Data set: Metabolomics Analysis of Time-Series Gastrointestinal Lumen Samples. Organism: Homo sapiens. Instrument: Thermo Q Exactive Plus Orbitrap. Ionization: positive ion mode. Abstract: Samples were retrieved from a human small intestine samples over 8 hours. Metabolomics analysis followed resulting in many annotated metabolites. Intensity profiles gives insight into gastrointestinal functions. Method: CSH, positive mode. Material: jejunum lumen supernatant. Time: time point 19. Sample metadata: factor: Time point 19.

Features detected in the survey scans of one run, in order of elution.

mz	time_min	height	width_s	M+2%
232.1148	6.06	1.2e5	12	-
168.0575	6.06	1.1e5	4	-
191.1462	6.06	5.3e5	5	-
187.8877	6.06	4.5e5	4	-
170.1222	6.06	4.4e5	4	-
166.1162	6.06	4.2e5	4	-
191.3915	6.06	4.1e5	4	-
170.3684	6.06	3.5e5	4	-
170.3728	6.06	2.0e5	4	-
231.1239	6.06	1.8e5	3	-
166.3631	6.06	1.3e5	4	-
648.4318	6.06	1.3e5	3	-
889.4021	6.06	1.3e5	4	-
177.1301	6.07	4.1e5	5	-
667.4698	6.07	4.0e5	3	-
1363.8609	6.07	4.0e5	5	-
233.0372	6.07	3.9e5	5	-
653.6583	6.07	3.7e5	3	-
639.6420	6.07	3.3e5	4	-
177.3762	6.07	3.0e5	5	-
191.3969	6.07	2.9e5	4	-
153.0703	6.07	2.7e5	4	-
663.1316	6.07	2.1e5	3	-
140.9976	6.07	1.6e5	5	-
149.7627	6.07	1.5e5	5	-
750.9366	6.07	1.3e5	5	-
743.3963	6.07	1.2e5	2	-
793.6128	6.07	1.0e5	4	-
957.3894	6.07	1.0e5	4	-
1075.7180	6.09	4.8e5	4	-
688.4479	6.09	2.4e5	4	-
197.1681	6.11	1.1e5	3	-
898.5216	6.12	1.0e5	2	-
198.1957	6.12	1.2e5	8	-
1077.7238	6.12	1.2e5	2	-
152.9478	6.12	9.8e4	1	-
692.8372	6.12	9.7e4	3	-
128.9539	6.12	9.2e4	2	-
447.9055	6.13	9.2e4	2	-
415.2132	6.14	8.5e4	3	-
530.8628	6.15	1.4e5	12	-
354.8961	6.15	1.2e5	6	-
436.3288	6.15	1.5e5	4	-
449.1558	6.15	1.2e5	2	-
462.8754	6.15	1.0e5	2	-
381.2996	6.15	9.0e4	4	-
520.4744	6.16	1.8e5	4	-
196.1809	6.16	1.7e5	5	-
214.1130	6.16	1.6e5	8	-
414.8699	6.16	1.2e5	4	-
478.8457	6.16	1.2e5	3	-
548.5064	6.16	1.1e5	3	-
164.9307	6.16	8.8e4	3	-
220.9352	6.17	2.5e5	19	-
198.1965	6.17	1.4e5	13	-
215.1058	6.17	1.2e5	4	-
257.1693	6.17	8.7e4	4	-
196.1180	6.17	8.3e4	3	-
168.1238	6.18	8.5e4	6	-
159.0273	6.19	1.5e5	12	-
232.1150	6.19	9.2e4	12	-
157.0841	6.19	8.3e4	5	-
702.8659	6.19	8.2e4	5	-
214.0644	6.19	1.6e5	10	-
214.1200	6.19	1.5e5	2	-
352.2476	6.19	1.2e5	3	-
490.8719	6.19	1.0e5	2	-
198.9576	6.19	8.7e4	12	-
546.8333	6.19	8.6e4	5	-
268.2280	6.19	8.1e4	8	-
252.0469	6.20	2.3e5	12	-
534.8748	6.20	1.8e5	16	-
398.8992	6.20	1.6e5	12	-
230.1414	6.20	9.6e4	5	-
397.3803	6.20	8.2e4	4	-
420.8867	6.21	3.6e5	17	-
676.8667	6.21	1.4e5	10	-
334.2368	6.21	1.3e5	5	-
537.3972	6.21	9.0e4	5	-
540.8917	6.22	3.2e5	15	-
466.8870	6.22	1.8e5	14	-
524.8457	6.22	1.2e5	7	-
215.0363	6.22	8.7e4	8	-
315.2114	6.23	1.5e5	10	-
342.8700	6.23	8.2e4	14	-
602.8623	6.23	1.0e5	4	-
209.2021	6.23	9.5e4	6	-
744.8540	6.23	8.3e4	5	-
480.8430	6.23	8.1e4	6	-
278.8945	6.24	2.0e5	16	-
346.8823	6.24	1.5e5	13	-
210.0592	6.24	1.4e5	11	-
432.2403	6.24	8.2e4	16	-
214.0678	6.25	1.9e5	9	-
805.5533	6.25	8.7e4	8	-
492.8863	6.25	8.3e4	8	-
608.8793	6.26	2.6e5	15	-
213.2286	6.26	1.7e5	8	-
214.9578	6.26	1.6e5	8	-
456.8580	6.26	1.4e5	6	-
626.3511	6.26	1.1e5	8	-
532.8602	6.26	8.8e4	4	-
569.5721	6.26	2.0e5	5	-
243.9426	6.26	1.1e5	6	-
158.0648	6.26	8.5e4	5	-
142.9968	6.27	3.2e5	25	-
124.0874	6.27	1.4e5	3	-
213.2335	6.27	9.6e4	4	-
214.0360	6.28	5.1e5	4	-
217.1056	6.28	2.1e5	12	-
196.1810	6.28	1.6e5	5	-
258.1508	6.28	1.6e5	14	-
410.8577	6.28	1.3e5	12	-
592.8336	6.28	9.4e4	7	-
200.9529	6.28	8.5e4	14	-
568.5687	6.28	4.7e5	6	-
488.8744	6.28	2.4e5	16	-
218.9207	6.28	2.1e5	15	-
378.2994	6.28	1.1e5	3	-
803.5470	6.29	4.7e5	12	-
430.2452	6.29	3.4e5	12	-
563.4671	6.29	3.2e5	4	-
424.8984	6.29	2.2e5	15	-
239.2256	6.29	2.1e5	10	-
598.8505	6.29	1.6e5	13	-
498.9031	6.29	1.5e5	13	-
304.2621	6.29	1.1e5	3	-
422.8836	6.29	1.0e5	4	-
360.3251	6.29	9.9e4	3	-
140.0687	6.29	9.5e4	2	-
187.1269	6.29	8.6e4	2	-
579.4408	6.29	8.5e4	3	-
173.0792	6.30	1.6e5	13	-
412.8548	6.30	9.1e4	2	-
556.8626	6.31	1.1e5	13	-
449.1555	6.31	1.0e5	3	-
321.2609	6.31	8.5e4	7	-
196.1799	6.32	1.5e5	6	-
172.1339	6.32	8.9e4	13	-
220.1692	6.32	8.4e4	6	-
492.8860	6.32	8.3e4	3	-
122.0969	6.33	1.3e5	7	-
198.2359	6.33	9.0e4	3	-
158.0353	6.34	1.4e5	27	-
589.4824	6.35	2.4e5	5	-
196.1599	6.35	1.6e5	39	-
450.3596	6.35	1.4e5	9	-
297.2631	6.35	1.1e5	4	-
359.3283	6.35	1.0e5	9	-
166.0982	6.35	8.6e4	7	-
214.1511	6.36	4.4e5	12	-
125.1078	6.36	3.8e5	16	-
449.3391	6.36	3.2e5	8	-
833.5121	6.36	1.8e5	5	-
1036.4719	6.36	8.7e4	4	-
214.1446	6.36	4.4e5	9	-
214.1164	6.36	1.6e5	10	-
159.0272	6.36	1.3e5	4	-
422.3283	6.36	1.3e5	6	-
968.4837	6.36	1.2e5	5	-
130.1617	6.36	1.2e5	4	-
196.1203	6.36	1.1e5	19	-
195.1866	6.36	1.1e5	2	-
821.6779	6.36	8.7e4	4	-
157.9909	6.36	8.6e4	11	-
141.1391	6.37	9.7e4	3	-
312.2549	6.37	8.7e4	6	-
900.4964	6.38	2.2e5	6	-
236.1686	6.38	1.7e5	14	-
198.1967	6.38	1.5e5	8	-
822.4791	6.38	1.3e5	4	30
832.5088	6.39	3.8e5	6	-
343.3333	6.39	2.2e5	46	-
579.5366	6.39	1.6e5	3	-
665.5142	6.39	1.5e5	3	-
215.1058	6.39	1.1e5	14	-
366.3744	6.39	1.1e5	4	-
890.4675	6.39	1.1e5	2	-
199.1814	6.39	1.0e5	26	-
142.1596	6.39	9.9e4	4	-
534.4544	6.39	9.5e4	4	-
180.1361	6.39	8.4e4	3	-
214.0632	6.39	1.6e5	4	-
196.1567	6.39	8.3e4	7	-
339.3464	6.40	9.2e4	3	-
158.1910	6.41	1.5e5	7	-
341.3178	6.42	1.6e5	21	-
142.0044	6.43	3.8e5	37	-
214.0679	6.43	2.0e5	12	-
302.1417	6.44	1.3e5	4	-
200.1928	6.45	1.7e5	24	-
167.1550	6.45	1.5e5	17	-
449.1558	6.45	1.4e5	2	-
416.3751	6.45	1.2e5	4	-
803.5471	6.46	4.7e5	26	-
430.2453	6.46	3.0e5	27	-
336.2522	6.46	2.4e5	44	-
602.8622	6.46	1.1e5	4	-
712.8382	6.46	9.9e4	5	-
805.5524	6.46	9.4e4	4	-
